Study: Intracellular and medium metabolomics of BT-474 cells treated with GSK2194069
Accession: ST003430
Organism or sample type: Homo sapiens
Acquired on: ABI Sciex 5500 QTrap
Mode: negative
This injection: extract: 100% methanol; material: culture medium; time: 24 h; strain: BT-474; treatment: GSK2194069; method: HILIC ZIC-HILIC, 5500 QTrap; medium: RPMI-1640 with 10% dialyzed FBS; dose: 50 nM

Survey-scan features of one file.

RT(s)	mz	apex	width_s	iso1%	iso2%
50	253.217	1.7e3	14	-	-
64	227.202	2.8e3	3	-	-
81	255.230	1.9e5	13	-	-
82	253.217	2.2e4	13	-	-
83	93.035	6.0e3	7	-	-
84	269.249	1.3e4	13	-	-
84	227.202	8.2e3	12	-	-
94	78.960	2.3e2	6	-	-
104	93.035	2.2e6	6	-	-
104	195.045	1.4e6	5	-	-
115	253.217	1.7e3	9	-	-
122	78.960	2.3e2	16	-	-
142	78.960	2.3e2	19	-	-
149	93.035	1.8e5	10	-	-
150	195.045	9.8e4	10	-	-
160	88.052	1.5e5	8	-	-
162	73.030	7.1e4	10	-	-
189	78.960	3.1e2	8	-	-
192	71.014	3.4e5	12	-	-
193	87.009	2.1e5	12	-	-
196	73.030	7.3e4	17	-	-
227	147.045	7.4e5	12	-	-
229	44.998	8.9e5	120	-	-
240	87.009	8.1e2	10	-	-
241	78.960	4.3e2	5	-	-
243	78.960	4.3e2	4	-	-
253	78.960	3.7e2	7	-	-
259	408.011	6.7e1	12	-	-
266	78.960	3.7e2	3	-	-
281	408.011	1.3e2	7	-	-
290	78.960	8.6e2	6	-	-
292	408.011	1.8e2	13	-	-
297	78.960	3.7e2	6	-	-
301	78.960	3.3e2	2	-	-
302	120.012	3.6e4	15	-	-
303	88.040	1.6e4	47	-	-
318	78.960	9.9e2	5	-	-
321	78.960	5.0e2	8	-	-
332	78.960	5.1e2	8	-	-
335	408.011	2.0e2	13	-	-
342	78.960	6.9e2	20	-	-
343	78.960	7.9e2	4	-	-
343	78.960	3.0e2	8	-	-
348	99.009	1.8e3	22	-	-
363	78.960	5.9e2	6	-	-
369	78.960	4.1e2	8	-	-
373	78.960	5.1e2	5	-	-
374	87.009	4.8e3	13	-	-
374	78.960	7.2e2	13	-	-
378	88.040	2.4e5	6	-	-
380	408.011	3.3e2	15	-	-
381	102.056	8.3e6	9	-	-
381	128.035	3.0e6	9	-	-
381	88.040	3.3e5	5	-	-
386	79.957	3.4e5	10	-	-
386	78.960	3.3e2	7	-	-
389	78.960	5.0e2	6	-	-
395	88.040	4.3e6	10	-	-
396	115.004	1.0e6	7	-	-
397	88.040	3.4e6	4	-	-
398	115.004	6.8e5	3	-	-
400	78.960	4.1e2	10	-	-
402	87.009	4.5e3	17	-	-
413	73.033	6.4e4	9	-	-
414	99.009	7.7e3	10	-	-
431	120.012	3.1e6	11	-	-
431	74.007	9.2e5	11	-	-
440	408.011	4.1e2	11	-	-
441	78.960	1.2e3	7	-	-
447	115.004	2.2e5	9	-	-
447	71.014	8.6e4	12	-	-
461	78.960	2.8e3	7	-	-
475	78.960	1.4e3	4	-	-
483	78.960	1.5e3	6	-	-
492	173.009	5.5e3	43	-	-
493	111.009	5.8e4	50	-	-
516	71.014	2.0e3	7	-	-
518	111.009	8.0e4	31	-	-
522	78.960	1.6e3	6	-	-
524	173.009	7.0e3	47	-	-
573	78.960	3.8e2	8	-	-
773	156.078	2.7e5	17	-	-
775	131.083	4.0e6	18	-	-
